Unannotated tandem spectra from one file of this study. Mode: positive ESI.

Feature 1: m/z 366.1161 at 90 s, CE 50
         mass/charge    RelativeIntensity
-----------------------------------------
             55.0546                   15
             56.9650                    7
             57.0701                   10
             60.0446                   11
             67.0545                   12
             69.0337                    8
             69.0702                   15
             70.0654                   37
             72.0810                   11
             74.0603                   11
             81.0700                   13
             83.0857                    8
             84.0447                   22
             84.0809                    8
             85.0286                   20
             86.0966                   14
             88.0395                    8
             93.0700                    8
             95.0856                    9
             96.0447                   19
            100.0758                    8
            102.0552                   18
            110.0213                   14
            111.0293                   25
            113.0211                   64
            114.0288                   13
            116.0708                   59
            124.0394                    9
            126.0550                    7
            138.0551                   37
            143.0317                  100
            154.0864                    7
            201.0609                   46
            202.0687                   13
            204.0635                   18
            246.0738                   13

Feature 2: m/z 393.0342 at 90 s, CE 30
         mass/charge    RelativeIntensity
-----------------------------------------
            101.9749                    4
            145.9649                    4
            156.9796                    5
            163.9755                    4
            165.9913                    4
            173.9600                    2
            174.9904                   57
            191.9707                    5
            193.0011                  100
            194.0045                    3
            201.9549                    2
            211.0118                    4
            219.9657                   46
            230.9547                    2
            236.9651                    3
            256.9963                    6
            275.0070                   40
            288.9604                    3
            293.0176                    5
            306.9712                    3

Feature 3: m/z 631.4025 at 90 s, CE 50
         mass/charge    RelativeIntensity
-----------------------------------------
             67.0546                    2
             81.0702                    2
             82.0654                    5
            110.0602                    3
            110.0967                   28
            118.0865                    6
            126.0916                    5
            135.1129                    3
            136.0759                    3
            154.0865                  100
            155.0897                    3
            172.0969                   34
            173.1286                    5
            176.0659                   33
            197.1286                   81
            198.1320                    4
            199.1442                   28
            216.1708                    5
            226.0450                    6
            247.1653                    2
            264.2688                    5
            270.1812                    6
            288.1918                    3
            351.2389                    3
            369.2495                    5

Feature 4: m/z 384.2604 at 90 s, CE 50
         mass/charge    RelativeIntensity
-----------------------------------------
             82.0653                    2
            110.0602                    3
            110.0966                    8
            126.0915                    4
            136.0759                    4
            153.1026                   26
            154.0864                  100
            155.0897                    5
            171.1130                   21
            195.1608                    2
            196.1447                   26
            197.1287                   16
            214.1552                    4

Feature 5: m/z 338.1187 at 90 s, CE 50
         mass/charge    RelativeIntensity
-----------------------------------------
             55.0541                    9
             56.9647                   61
             57.0697                   13
             62.9817                   35
             67.0541                    9
             69.0697                    9
             70.0649                   13
             72.0806                    6
             74.9307                   13
             74.9751                   13
             76.9278                    6
             80.9477                   25
             81.0696                    9
             82.9446                   13
             84.0442                    8
             84.9595                   10
             86.0962                    6
             95.0853                    6
             98.9751                    6
            134.0964                   52
            140.0016                   11
            146.9962                   11
            147.0328                   18
            149.0121                    7
            154.9692                   17
            158.0123                   19
            161.0118                    8
            165.0433                   24
            176.0657                  100
            179.0226                   16
            188.0659                    7
            197.0331                    6
            210.0046                    8
            212.9722                    5
            226.0000                    5
            266.1902                    8

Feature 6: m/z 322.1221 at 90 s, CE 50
         mass/charge    RelativeIntensity
-----------------------------------------
             55.0542                    2
             56.9649                    8
             60.0808                   12
             62.9819                    9
             67.0418                   85
             68.0495                    4
             80.9479                    5
             81.0699                    3
             86.0965                    5
             95.0856                    2
             98.0060                    6
            116.9857                    2
            119.0491                    2
            125.0168                  100
            126.0246                    7
            134.9963                    3
            186.0788                    2
            210.0050                    3
            219.0586                   18

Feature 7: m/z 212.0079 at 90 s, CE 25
         mass/charge    RelativeIntensity
-----------------------------------------
             56.9647                    6
             59.0491                   13
             87.0076                    6
             98.0124                   21
            101.9967                    5
            107.0177                    8
            111.0020                   29
            120.0073                   30
            124.9994                    7
            129.0182                    6
            130.0215                    5
            131.0176                    9
            132.0073                    9
            134.0047                   36
            140.0229                    5
            143.0100                   86
            144.0073                   51
            144.9969                   12
            146.0047                    8
            147.9915                    8
            153.0126                   23
            154.0022                    5
            155.0100                    4
            156.9969                  100
            158.9951                   25
            161.0121                    9
            162.9914                    4
            166.0022                   49
            167.9997                   21
            170.9944                    4
            177.0067                   29
            179.9997                   11
            184.9757                    5
            189.0051                   21
            202.9863                   13
            205.0020                    8

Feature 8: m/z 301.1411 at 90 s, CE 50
         mass/charge    RelativeIntensity
-----------------------------------------
             55.0542                   21
             56.0494                   11
             56.9648                   76
             57.0699                   19
             62.9817                   17
             67.0542                   16
             69.0699                   12
             70.0652                   24
             72.0807                   49
             76.0393                   14
             80.9478                   26
             81.0699                   18
             84.0444                  100
             85.0284                   36
             86.0965                   57
             87.0552                   10
             91.0541                   10
             93.0697                   12
             95.0854                   11
             96.0442                   10
             97.0759                    9
             98.9752                   12
            102.0549                   16
            105.0697                   13
            112.0994                   15
            113.0709                   15
            116.9860                   15
            128.9858                   23
            131.0854                   10
            134.9964                   12
            141.0657                   32
            146.9964                   38
            160.0643                   10
            169.0606                   41
            187.0025                   38
            205.0130                   32

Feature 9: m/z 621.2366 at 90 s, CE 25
         mass/charge    RelativeIntensity
-----------------------------------------
             60.0448                    3
             90.0553                   23
            173.0922                    8
            176.0661                   11
            187.0716                    3
            189.0870                   25
            199.0717                    4
            201.0872                   76
            205.0821                   48
            217.0821                  100
            218.0854                    4
            226.0452                    7
            227.0666                   10
            245.0770                    9
            252.0979                    3
            267.0589                    5
            270.1084                   10
            288.1191                   91
            289.1224                    5
            298.1037                    8
            316.1141                   70
            334.1246                   16
            358.1242                    5
            381.1412                    3
            387.1516                   12
            389.1668                   15
            399.1513                   10
            403.1465                    3
            405.1621                   19
            413.2668                    5
            417.1616                   38
            418.1659                    3
            445.1558                    3
            514.1770                    4
            532.1883                   14
            621.2348                    5

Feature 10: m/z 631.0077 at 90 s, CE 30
         mass/charge    RelativeIntensity
-----------------------------------------
            158.9715                   26
            176.9820                   20
            199.0030                   78
            200.9823                   48
            202.9615                   49
            214.9978                   33
            215.0142                   51
            217.0136                   41
            218.9930                   26
            220.9724                   51
            226.0011                   19
            226.9980                   50
            228.9772                   49
            242.9930                   58
            244.9724                   36
            245.0085                   22
            246.9511                   22
            252.9773                   18
            261.0036                   41
            262.9828                   25
            264.9621                  100
            270.9881                   52
            272.9671                   22
            286.9833                   29
            288.9987                   25
            304.9937                  100
            306.9732                   55
            314.9783                   42
            332.9888                   55
            334.9683                   62
            358.9681                   33
            376.9791                   21
            402.9591                   45
            420.9690                   93
            438.9796                   33
            580.9309                   15

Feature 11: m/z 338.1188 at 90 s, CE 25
         mass/charge    RelativeIntensity
-----------------------------------------
             80.9478                    6
             82.9449                    4
            132.9871                    2
            147.0328                    2
            165.0435                    3
            176.0657                  100
            177.0693                    3
            179.0226                    3
            218.0767                    3
            233.0698                    4
            248.0869                   11
            251.0804                    6
            315.0502                    2
            338.1190                    3

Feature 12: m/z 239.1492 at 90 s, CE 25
         mass/charge    RelativeIntensity
-----------------------------------------
             57.0700                    2
             68.0496                    3
             70.0289                   11
             75.0139                    3
             84.0445                   13
             86.0966                   23
             87.0442                    2
             89.0598                  100
            107.0704                    3
            113.9637                    3
            114.0550                    4
            114.0662                    3
            114.9715                    4
            128.9872                    3
            131.9744                    3
            133.0860                   21
            133.9774                    3
            144.9584                   14
            151.9375                    3
            158.9977                    3
            162.9690                   12
            166.9433                    3
            170.9978                   12
            172.9774                    3
            174.9686                    3
            184.9538                    5
            185.9492                    4
            185.9725                    4
            192.9789                    3
            193.9483                    8
            195.9692                    6
            197.9614                    3
            197.9848                    3
            202.9750                    4
            210.9510                    4
            211.9604                    3

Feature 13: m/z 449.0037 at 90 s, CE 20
         mass/charge    RelativeIntensity
-----------------------------------------
            214.0137                    6
            257.9778                  100
            258.9802                    7
            372.0447                    4

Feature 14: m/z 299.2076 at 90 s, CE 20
         mass/charge    RelativeIntensity
-----------------------------------------
             83.0855                    1
             97.1012                    1
            154.0862                   15
            171.1128                    5
            172.0967                    2
            186.9914                    4
            196.1444                    4
            197.1285                    4
            205.0021                    1
            205.1497                    2
            209.9377                    1
            214.1551                    4
            227.1627                    1
            245.2263                    1
            263.2369                    1
            269.1735                    5
            281.1972                    2
            281.6889                   10
            282.1816                    3
            290.2025                   17
            290.6941                   58
            291.1957                   16
            291.6973                    2
            299.2077                  100

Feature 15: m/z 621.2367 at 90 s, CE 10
         mass/charge    RelativeIntensity
-----------------------------------------
            176.0659                    2
            178.2289                    1
            267.0591                    6
            288.1178                    1
            405.1611                    3
            413.2660                    2
            417.1610                    7
            532.1880                    6
            621.2356                  100

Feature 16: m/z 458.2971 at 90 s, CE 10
         mass/charge    RelativeIntensity
-----------------------------------------
            265.9738                    1
            358.9633                    1
            361.9402                    2
            413.9700                    1
            432.0139                    1
            440.9556                    1
            458.2971                  100

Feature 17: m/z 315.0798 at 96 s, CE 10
         mass/charge    RelativeIntensity
-----------------------------------------
            270.9894                    1
            315.0797                  100

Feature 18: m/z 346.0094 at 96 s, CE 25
         mass/charge    RelativeIntensity
-----------------------------------------
             70.0644                    5
            112.0989                   64
            113.1055                    3
            158.0131                    5
            160.0288                    3
            168.0340                    3
            172.0289                    6
            183.9925                    2
            186.0082                    9
            186.0446                   19
            187.0527                    5
            200.9715                    2
            202.0031                    3
            204.0187                    3
            204.0552                    3
            212.0239                    9
            214.0396                   15
            215.0471                    2
            217.0267                   17
            229.9982                    8
            230.0345                   13
            233.0579                    3
            243.0060                   14
            258.0295                  100
            259.0340                    6
            261.0166                    9
            265.9959                    3
            276.0401                    7
            291.9726                    2
            302.0194                   44
            303.0265                   10

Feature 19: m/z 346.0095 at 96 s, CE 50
         mass/charge    RelativeIntensity
-----------------------------------------
             55.9335                    4
             56.9639                    5
             58.0642                    5
             70.0643                   47
             72.0799                    5
             84.9597                    3
             97.0752                   27
             99.0909                   24
            100.9551                    9
            102.9707                   27
            111.0909                   16
            111.9711                    8
            112.0988                  100
            112.9915                    7
            113.1065                   20
            114.9708                    8
            115.9786                    6
            116.9864                   18
            127.9786                    5
            128.9864                    5
            131.0021                   13
            132.0023                    4
            143.0021                    6
            145.9893                    4
            154.0182                    4
            156.0887                    8
            156.9815                   11
            157.0053                    8
            158.0131                   13
            171.0210                   19
            174.9920                    3
            177.0075                    4
            186.0445                    8
            189.0316                    7
            212.0238                    4
            217.0266                   23

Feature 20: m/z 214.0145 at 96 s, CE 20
         mass/charge    RelativeIntensity
-----------------------------------------
             56.9646                    1
             64.0156                    1
             66.0312                    1
             68.0493                    3
             70.0650                    7
             81.0333                    2
             84.0442                    1
             84.9596                    2
             85.0281                    1
             92.0469                    2
            112.0994                    2
            113.9636                    2
            114.0548                    2
            116.0704                    2
            126.9823                    5
            131.9297                    5
            131.9741                    1
            136.0368                   38
            137.0402                    1
            149.9403                   11
            150.1277                    1
            154.1226                    2
            158.0125                    1
            166.1226                    1
            168.1019                    1
            169.9898                    1
            170.0246                   10
            172.9594                    1
            196.0969                    2
            196.1332                   12
            204.0179                    1
            214.0145                  100

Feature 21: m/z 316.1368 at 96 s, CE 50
         mass/charge    RelativeIntensity
-----------------------------------------
             55.0537                    6
             56.9643                   57
             57.0693                    5
             62.9813                   21
             68.0490                   10
             70.0647                   15
             74.9304                    5
             80.9474                   15
             81.0694                    6
             84.0439                    6
             84.0803                    7
             84.9593                   12
             85.0279                    7
             86.0961                   11
             98.9749                   12
            111.0286                    5
            113.0204                   13
            113.9633                    8
            116.9856                   14
            128.9856                    8
            131.9738                    7
            134.9961                   13
            140.0703                   42
            143.0311                   25
            144.0329                    5
            146.9961                   18
            154.9689                    9
            158.0185                  100
            165.0068                    5
            172.9519                    6
            172.9767                   10
            176.9382                    8
            182.9261                    5
            186.0110                   23
            201.0606                    9
            211.9903                    8

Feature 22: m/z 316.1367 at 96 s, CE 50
         mass/charge    RelativeIntensity
-----------------------------------------
             55.0542                    3
             56.9649                   16
             62.9818                   32
             70.0287                    2
             70.0651                    5
             80.9479                    5
             81.0698                    3
             84.0807                    3
             86.0964                    5
             98.9752                    3
            110.0212                    4
            111.0291                    6
            112.0388                    4
            113.0208                   20
            114.0287                    3
            116.9858                    3
            130.0650                    3
            134.9964                    3
            140.0341                    3
            143.0314                   43
            154.0839                    5
            154.9691                  100
            158.0187                    3
            158.9964                    4
            162.9688                    3
            172.9522                    8
            177.0070                    3
            184.9733                    3
            190.9626                    9
            196.0943                    6
            201.0607                   13
            202.0684                    5
            202.9748                   10
            212.9720                   12
            220.9856                    4
            225.0900                    2

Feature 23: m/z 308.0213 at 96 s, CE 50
         mass/charge    RelativeIntensity
-----------------------------------------
             56.9649                   30
             59.0492                   12
             68.9972                   19
             84.9598                   10
             87.0078                   10
             89.0072                   24
             98.0126                   44
            101.9969                   38
            110.0966                    8
            111.0022                  100
            115.0067                   13
            120.0074                   39
            124.9995                   14
            129.0183                   29
            134.0049                   44
            138.0494                   16
            139.0026                   17
            140.9860                    9
            143.0016                   22
            144.0074                   16
            144.9809                   12
            144.9970                   12
            147.9916                    9
            154.0864                   40
            155.0896                    8
            156.9971                   43
            158.9964                   36
            161.0122                   19
            162.9915                   10
            177.0071                   20
            181.0918                   19
            184.9759                   23
            186.9915                   11
            197.1286                   14
            202.9865                   17
            205.0021                   13

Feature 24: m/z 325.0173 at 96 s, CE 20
         mass/charge    RelativeIntensity
-----------------------------------------
             80.9480                  100
            110.0715                    3
            127.0390                    2
            132.1019                    4
            136.0757                    3
            158.0188                    2
            165.0546                    4
            182.0812                   10
            194.0811                    5
            265.0229                    3
            280.1178                   10
            289.0406                   13
            308.1127                   20

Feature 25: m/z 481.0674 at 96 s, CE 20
         mass/charge    RelativeIntensity
-----------------------------------------
            132.9872                    5
            193.0083                    2
            236.9980                  100
            238.0013                    5
            347.9511                    7

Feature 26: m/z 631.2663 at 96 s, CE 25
         mass/charge    RelativeIntensity
-----------------------------------------
            176.0660                   54
            226.0452                    2
            248.0870                   23
            262.2530                    5
            264.2687                   16
            265.2720                    3
            276.1442                    3
            282.2791                    3
            338.1186                  100
            339.1221                    6
            388.0978                    2
            612.6074                   10
            613.6101                    5

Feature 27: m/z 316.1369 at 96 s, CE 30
         mass/charge    RelativeIntensity
-----------------------------------------
             80.9470                   31
             82.9441                    9
            113.0201                    7
            132.9865                    6
            140.0700                   43
            143.0308                   78
            146.9957                    8
            149.0178                   11
            154.0833                   26
            154.9687                    7
            155.0695                    5
            158.0183                   41
            158.9960                   10
            173.0414                    6
            177.0064                    8
            196.0940                   89
            201.0604                   35
            202.0682                   21
            203.9998                    6
            207.9866                   15
            211.9904                    6
            212.9720                    9
            214.9626                    6
            218.1148                   13
            226.1047                    6
            236.1254                   30
            252.9432                   10
            254.1363                    8
            257.9781                  100
            258.9813                    8
            263.0290                    9
            272.1466                    9
            280.1156                   14
            289.0609                    5
            298.1262                   12
            316.1367                   89

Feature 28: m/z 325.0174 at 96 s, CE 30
         mass/charge    RelativeIntensity
-----------------------------------------
             62.9819                    3
             80.9480                  100
             85.0285                    3
             86.0966                    7
             87.9771                    8
             93.0367                    2
             97.0285                    4
            107.0492                    3
            110.0713                   11
            123.0442                    3
            127.0391                    4
            132.1020                    4
            136.0757                    9
            144.0655                    3
            144.9810                    2
            147.0440                    3
            148.0757                    8
            158.9965                    4
            162.9915                    4
            165.0546                   12
            177.0071                    4
            182.0812                    4
            194.0812                    3
            205.0020                    2
            262.1074                    2
            280.1179                   12
            289.0405                    3
            308.1128                    8

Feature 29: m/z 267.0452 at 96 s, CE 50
         mass/charge    RelativeIntensity
-----------------------------------------
             55.9344                    3
             56.0495                    2
             56.9648                   20
             62.9817                  100
             84.9597                    5
             85.0760                    3
             97.0075                    2
             98.9754                    4
             99.0032                    2
            104.9923                    8
            116.9859                    4
            118.9715                    5
            121.0076                    4
            123.0032                    4
            133.0076                    5
            135.0031                    5
            137.0189                    2
            141.0138                    5
            159.0214                    2
            165.0138                    2

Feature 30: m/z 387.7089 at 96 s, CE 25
         mass/charge    RelativeIntensity
-----------------------------------------
             60.0429                   33
             72.0793                   32
             84.0794                   10
             87.0539                   31
             88.0379                   25
            106.0485                   52
            127.0852                    9
            129.1009                   22
            141.1010                   10
            161.0110                   10
            169.0962                   15
            186.1227                  100
            205.0012                   15
            214.1178                   20
            223.0118                   13
            230.9805                    7
            248.9911                   16
            266.1493                    9
            267.0017                   10
            286.9465                    7
            298.9525                    7
            298.9746                    8
            304.9598                   13
            308.1599                   11
            316.9631                   16
            317.1090                    7
            318.9647                    8
            325.1869                    8
            327.1657                   10
            342.9423                   12
            342.9651                   10
            343.9870                   14
            360.9532                   10
            362.1686                   16
            369.3511                    8
            369.9616                    9

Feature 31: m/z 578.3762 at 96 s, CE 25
         mass/charge    RelativeIntensity
-----------------------------------------
             57.0699                    2
             67.0542                    2
             69.0700                    2
             71.0855                    2
             81.0699                    4
             83.0855                    4
             85.1011                    2
             95.0855                    4
             97.1011                    2
            109.1011                    4
            120.1018                    2
            121.1011                    2
            123.1169                    2
            135.1166                    1
            154.0863                    2
            172.0969                    9
            197.1286                    2
            215.0160                    2
            215.1390                   47
            216.1423                    2
            239.2368                    2
            244.1655                    9
            245.1493                   16
            265.2526                    3
            288.1918                   23
            303.9552                    2
            397.2442                    2
            398.2283                    3
            415.2548                   33
            416.2583                    3
            459.2811                   32
            460.2836                    3
            460.9551                    6
            478.9660                    2
            559.5645                    1
            578.3760                  100

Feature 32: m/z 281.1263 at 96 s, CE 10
         mass/charge    RelativeIntensity
-----------------------------------------
            172.0969                    7
            181.0088                    1
            209.9377                    2
            263.0136                    1
            263.9119                    2
            264.0999                    1
            281.1264                  100

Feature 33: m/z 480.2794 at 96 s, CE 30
         mass/charge    RelativeIntensity
-----------------------------------------
            132.9869                    1
            133.9239                    1
            154.0859                    1
            172.0970                    1
            197.1279                    1
            215.1393                    1
            217.9445                    1
            236.9982                    4
            243.9241                    1
            244.9309                    1
            257.9767                    3
            272.9267                    1
            306.9321                    1
            315.1546                    1
            480.2790                  100

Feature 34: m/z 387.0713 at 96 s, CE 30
         mass/charge    RelativeIntensity
-----------------------------------------
             57.0699                    7
             98.9753                   14
            110.9751                    6
            116.9858                   18
            128.9858                   12
            134.9964                   20
            142.9385                   10
            146.9963                   15
            158.0188                   23
            170.9964                   11
            182.9962                    7
            187.0026                   35
            189.0069                   18
            201.0070                   10
            205.0131                   16
            211.0027                   35
            213.0183                    6
            223.0025                   25
            229.0131                  100
            231.0174                    8
            241.0132                   60
            245.9661                    8
            247.0236                   10
            249.0283                    9
            253.0134                   20
            255.0288                    8
            259.0238                    8
            271.0239                    6
            283.0236                    6
            287.0307                    6
            301.0344                   31
            315.0242                    6
            319.0450                   41
            337.0553                    9
            343.0449                   31
            361.0555                    6

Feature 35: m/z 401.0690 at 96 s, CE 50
         mass/charge    RelativeIntensity
-----------------------------------------
             55.0542                   15
             56.9648                   17
             57.0699                   13
             62.9818                   34
             67.0543                   14
             68.0496                   23
             69.0700                   18
             70.0652                   21
             71.0855                   11
             72.0808                   42
             80.9479                   22
             81.0699                   32
             83.0855                   14
             86.0059                   13
             86.0965                   28
             93.0700                   19
             95.0855                   38
            105.0697                   14
            107.0855                   15
            109.1011                   17
            110.0712                   16
            132.0114                   22
            133.1011                   11
            146.9964                   13
            151.0002                   39
            152.0079                   18
            157.1012                   10
            158.0188                   51
            164.9202                   11
            166.9950                  100
            182.0186                   28
            194.0487                   12
            211.8344                   17
            212.0290                   53
            213.0369                   12
            229.8452                   11

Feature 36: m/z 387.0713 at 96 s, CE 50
         mass/charge    RelativeIntensity
-----------------------------------------
             56.9648                   22
             57.0699                    5
             62.9817                    2
             68.0495                    2
             84.0444                    5
             97.0648                    2
             98.9753                   35
            100.9910                    2
            109.0648                    3
            110.0714                    2
            110.9753                   13
            112.9909                    2
            113.0345                    3
            116.9859                   42
            128.9859                   27
            131.0014                    5
            134.9965                   47
            143.0014                    3
            146.9964                   33
            149.0120                    5
            153.0070                    7
            158.0188                    4
            161.0122                    6
            165.0070                    3
            168.9921                   11
            170.9965                    3
            187.0026                  100
            188.0059                    2
            189.0070                    5
            202.9750                    3
            205.0132                   52
            211.0026                    2
            223.0027                    3
            229.0133                    7
            241.0132                    4
            245.9661                    2

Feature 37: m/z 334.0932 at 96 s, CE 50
         mass/charge    RelativeIntensity
-----------------------------------------
             55.0169                   10
             55.9334                   11
             56.9638                   79
             62.9808                   14
             67.0532                   10
             68.0486                   15
             70.0279                   30
             80.9469                   11
             81.0690                   14
             84.9587                   13
             85.0275                   22
             90.9468                   19
             93.0689                   11
             98.9745                   21
            113.0337                   11
            113.9629                   17
            114.9706                   12
            116.9851                   22
            128.9849                    9
            131.9497                   12
            131.9735                   12
            132.9575                   23
            134.9958                   20
            143.0308                   39
            144.9575                   29
            146.9732                   11
            146.9957                   19
            149.9602                   14
            150.9681                   16
            161.0113                   12
            162.9681                   22
            162.9909                   12
            184.9639                   22
            191.0222                   12
            202.9744                  100
            220.9848                   17

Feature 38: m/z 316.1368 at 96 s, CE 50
         mass/charge    RelativeIntensity
-----------------------------------------
             70.0653                    3
             83.0106                    4
             97.0261                    7
            110.0213                    9
            111.0293                   22
            112.1122                    3
            113.0211                   59
            114.0289                    8
            122.0212                    4
            143.0316                  100
            154.0840                   12
            173.0419                    4
            196.0946                   13
            196.1333                    7
            201.0608                   37
            202.0684                   12
            236.1259                    5

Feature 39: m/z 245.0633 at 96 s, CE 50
         mass/charge    RelativeIntensity
-----------------------------------------
             51.9400                   12
             55.0179                   11
             55.0542                    7
             55.9345                   53
             56.0496                    9
             56.9423                    7
             56.9649                  100
             57.0334                    6
             58.0652                    9
             62.9818                    8
             67.0542                    8
             68.0496                   14
             69.0334                    6
             69.9502                   14
             70.0289                   10
             70.0652                   16
             70.9579                    7
             72.0807                    6
             72.9372                   22
             82.0286                    6
             84.0444                   10
             84.0808                   25
             84.9597                   26
             86.0963                    7
             87.9607                   11
             90.9477                   32
             91.0543                    9
             91.9554                    6
             96.0079                    6
             98.9755                   11
             99.0917                    9
            102.9706                    7
            108.9581                    8
            113.0346                   26
            116.9867                   14
            131.9741                    7

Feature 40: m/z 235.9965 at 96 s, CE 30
         mass/charge    RelativeIntensity
-----------------------------------------
             56.9650                    8
             57.0701                   19
             62.9819                   67
             67.0544                    4
             68.0497                    8
             70.0653                    4
             72.0810                    4
             74.0602                    4
             75.0139                    6
             78.9591                   84
             81.0700                    7
             84.9599                    6
             86.0602                    5
             86.0966                    4
             95.0857                    7
             97.0286                    7
             97.0649                    4
            100.0217                    5
            103.0132                    5
            109.1013                    3
            113.9638                    4
            114.0551                    6
            119.0017                    4
            131.9743                    4
            132.9873                   15
            136.0369                    9
            146.0190                   20
            146.0600                   20
            148.9644                   49
            149.9404                    4
            158.0190                  100
            159.9744                    9
            174.9978                    5
            179.1067                   12
            190.0537                    4
            192.0066                   14

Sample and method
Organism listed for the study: Homo sapiens
Title: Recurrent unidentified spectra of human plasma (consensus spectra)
